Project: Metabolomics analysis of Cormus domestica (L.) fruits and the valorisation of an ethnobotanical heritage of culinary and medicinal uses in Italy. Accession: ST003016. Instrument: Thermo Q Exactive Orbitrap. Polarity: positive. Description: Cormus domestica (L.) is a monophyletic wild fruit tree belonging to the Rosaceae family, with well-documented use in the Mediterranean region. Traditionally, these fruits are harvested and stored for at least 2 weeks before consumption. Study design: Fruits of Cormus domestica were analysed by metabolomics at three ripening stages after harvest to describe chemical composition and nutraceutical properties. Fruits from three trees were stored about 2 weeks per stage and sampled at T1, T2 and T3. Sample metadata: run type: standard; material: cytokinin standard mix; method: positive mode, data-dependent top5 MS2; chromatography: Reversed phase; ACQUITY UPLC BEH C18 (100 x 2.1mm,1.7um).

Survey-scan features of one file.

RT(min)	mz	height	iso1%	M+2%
7.16	230.1749	2.6e5	-	-
7.16	90.0913	1.9e5	-	-
7.16	252.0455	1.8e5	-	-
7.18	217.1197	7.0e5	-	-
7.18	265.1773	3.9e5	-	-
7.18	269.1746	1.7e5	-	-
7.18	112.0392	1.4e5	-	-
7.19	190.0385	2.1e5	-	-
7.19	154.9555	1.3e5	-	-
7.20	315.1778	5.7e5	-	-
7.20	221.1535	4.5e5	-	-
7.20	127.0751	3.3e5	-	-
7.20	202.1799	1.6e5	-	-
7.20	297.1673	1.5e5	-	-
7.22	123.0803	1.3e6	-	-
7.22	239.1639	1.1e6	-	-
7.22	149.0960	1.7e5	-	-
7.23	277.1410	1.5e6	-	-
7.23	125.0960	1.0e6	-	-
7.23	247.0914	6.0e5	-	-
7.23	220.1542	4.1e5	-	-
7.23	300.2169	2.8e5	-	-
7.23	199.0936	1.7e5	-	-
7.23	130.1225	1.5e5	-	-
7.24	135.0803	2.9e5	-	-
7.24	175.9882	1.5e5	-	-
7.26	235.1691	7.4e5	-	-
7.26	120.0196	1.8e5	-	-
7.26	160.0755	1.5e5	-	-
7.26	103.0389	1.4e5	-	-
7.27	178.1589	4.1e5	-	-
7.27	141.1273	3.3e5	-	-
7.27	141.0714	1.5e5	-	-
7.27	89.9609	1.3e5	-	-
7.29	209.1508	1.4e6	-	-
7.29	151.1480	6.8e5	-	-
7.29	169.1586	3.7e5	-	-
7.29	109.9586	2.3e5	-	-
7.29	124.0967	1.8e5	-	-
7.29	126.0548	1.6e5	-	-
7.29	128.0192	1.6e5	-	-
7.30	261.1460	6.7e5	-	-
7.30	179.1040	2.6e5	-	-
7.31	187.1327	1.5e6	11	-
7.31	201.1484	4.7e5	-	-
7.31	166.1201	2.8e5	-	-
7.31	311.1464	2.5e5	-	-
7.31	297.1308	2.4e5	-	-
7.33	214.2163	6.7e5	-	-
7.33	186.1487	2.5e5	-	-
7.33	257.1148	2.3e5	-	-
7.33	138.0912	1.5e5	-	-
7.34	162.9914	1.3e6	-	-
7.34	169.0970	1.4e5	-	-
7.35	215.1640	4.4e5	-	-
7.35	230.1749	3.4e5	-	-
7.35	252.1568	3.3e5	-	-
7.35	116.9814	2.3e5	-	-
7.35	265.1046	2.1e5	-	-
7.35	146.1538	1.6e5	-	-
7.35	228.2321	1.4e5	-	-
7.35	241.1797	1.4e5	-	-
7.35	163.9651	1.2e5	-	-
7.37	133.1010	4.6e5	-	-
7.37	165.0913	1.9e5	-	-
7.37	321.1672	1.6e5	-	-
7.37	155.1428	1.3e5	-	-
7.38	200.0930	5.5e5	-	-
7.38	127.0752	3.4e5	-	-
7.38	118.9821	1.8e5	-	-
7.38	112.0392	1.6e5	-	-
7.38	152.0706	1.5e5	-	-
7.38	224.1277	1.5e5	-	-
7.38	199.0109	1.4e5	-	-
7.38	176.9823	1.2e5	-	-
7.39	162.9913	1.3e6	-	-
7.39	307.1515	3.6e5	-	-
7.39	337.1985	1.9e5	-	-
7.39	89.1153	1.7e5	-	-
7.39	151.0753	1.6e5	-	-
7.39	210.1489	1.3e5	-	-
7.41	122.0599	1.6e5	-	-
7.42	103.9554	1.5e5	-	-
7.43	160.0755	1.4e5	-	-
7.43	172.0325	1.4e5	-	-
7.45	389.2507	1.6e6	19	-
7.45	192.1381	1.5e6	-	-
7.45	236.2219	1.5e6	-	-
7.45	115.1117	1.0e6	-	-
7.45	173.1535	5.4e5	-	-
7.45	229.1198	4.8e5	-	-
7.45	275.1165	4.8e5	-	-
7.45	367.2688	3.9e5	-	-
7.45	247.1302	2.3e5	-	-
7.45	299.1464	1.8e5	-	-
7.46	139.1116	1.5e6	-	-
7.46	157.1222	1.1e6	-	-
7.46	163.1116	5.6e5	-	-
7.46	261.1096	5.3e5	-	-
7.46	246.1698	5.3e5	-	-
7.46	323.1829	3.6e5	-	-
7.46	384.2955	2.9e5	-	-
7.46	159.1167	1.7e5	-	-
7.46	107.0282	1.6e5	-	-
7.48	111.1167	1.8e5	-	-
7.48	103.0389	1.5e5	-	-
7.49	295.1516	9.3e5	-	-
7.49	293.1358	6.5e5	-	-
7.49	192.1745	4.0e5	-	-
7.49	205.1195	2.0e5	-	-
7.49	83.0490	1.4e5	-	-
7.50	281.1359	1.1e6	-	-
7.50	259.1540	4.0e5	-	-
7.50	209.1522	1.8e5	-	-
7.50	304.8942	1.6e5	-	-
7.52	221.1508	9.1e5	-	-
7.52	199.1691	8.3e5	-	-
7.52	269.1358	5.5e5	-	-
7.52	193.1587	1.8e5	-	-
7.52	356.9092	1.6e5	-	-
7.52	149.0960	1.5e5	-	-
7.53	201.1484	4.4e5	-	-
7.53	242.0714	2.0e5	-	-
7.54	224.1337	2.6e5	-	-
7.54	214.9881	2.1e5	-	-
7.54	231.0838	1.9e5	-	-
7.54	160.0756	1.4e5	-	-
7.56	191.1037	2.9e5	-	-
7.57	263.1617	1.2e6	-	-
7.57	187.1327	8.3e5	-	-
7.57	172.1331	4.5e5	-	-
7.57	180.1355	2.2e5	-	-
7.57	113.0960	1.8e5	-	-
7.57	122.0599	1.6e5	-	-
7.58	163.0388	1.2e6	-	-
7.58	181.0495	9.7e5	-	-
7.58	241.1771	8.0e5	-	-
7.58	373.2194	4.5e5	-	-
7.58	268.1542	4.2e5	-	-
7.58	116.9901	2.8e5	-	-
7.58	141.1273	1.7e5	-	-
7.58	229.0860	1.5e5	-	-
7.60	265.1409	1.4e6	-	-
7.60	263.0677	5.3e5	-	-
7.60	225.1485	4.2e5	-	-
7.60	321.1670	1.8e5	-	-
7.61	197.1143	6.0e5	-	-
7.62	172.1694	1.4e6	-	-
7.62	289.1773	4.0e5	-	-
7.64	127.0751	3.2e5	-	-
7.64	168.9473	1.8e5	-	-
7.64	139.0389	1.7e5	-	-
7.64	143.0358	1.6e5	-	-
7.64	202.1801	1.3e5	-	-
7.66	309.1308	2.8e5	-	-
7.66	210.1488	1.5e5	-	-
7.66	154.9555	1.3e5	-	-
7.68	210.1180	1.9e5	-	-
7.69	257.1721	5.3e5	-	-
7.69	414.2694	2.1e5	-	-
7.69	182.9820	1.6e5	-	-
7.69	146.1538	1.5e5	-	-
7.71	186.2215	1.1e6	-	-
7.71	151.1480	3.1e5	-	-
7.71	126.9894	2.1e5	-	-
7.71	128.0191	1.7e5	-	-
7.72	313.1620	5.7e5	-	-
7.72	229.1797	2.6e5	-	-
7.72	118.9820	2.0e5	-	-
7.73	265.1776	2.1e5	-	-
7.73	97.0647	1.4e5	-	-
7.75	162.9914	1.3e6	-	-
7.75	263.1616	1.0e6	-	-
7.75	193.1586	5.9e5	-	-
7.75	185.1535	4.6e5	-	-
7.75	149.0229	4.5e5	-	-
7.75	211.1692	2.3e5	-	-
7.75	201.0729	1.9e5	-	-
7.75	136.9540	1.6e5	-	-
7.75	183.0263	1.6e5	-	-
7.75	144.0655	1.5e5	-	-
7.75	299.1830	1.4e5	-	-
7.76	267.1566	6.0e5	-	-
7.76	315.1566	5.4e5	-	-
7.76	219.1352	4.3e5	-	-
7.76	209.1536	1.8e5	-	-
7.76	353.1453	1.7e5	-	-
7.76	89.9608	1.5e5	-	-
7.77	247.1303	7.1e5	-	-
7.77	152.0084	2.3e5	-	-
7.77	89.1153	1.9e5	-	-
7.79	261.1460	8.4e5	-	-
7.79	205.1585	7.0e5	-	-
7.79	237.1847	5.5e5	-	-
7.79	177.1636	4.3e5	-	-
7.79	221.1525	2.3e5	-	-
7.80	277.1773	1.1e6	15	-
7.80	172.2058	8.7e5	-	-
7.80	325.1619	2.2e5	-	-
7.80	129.9594	1.9e5	-	-
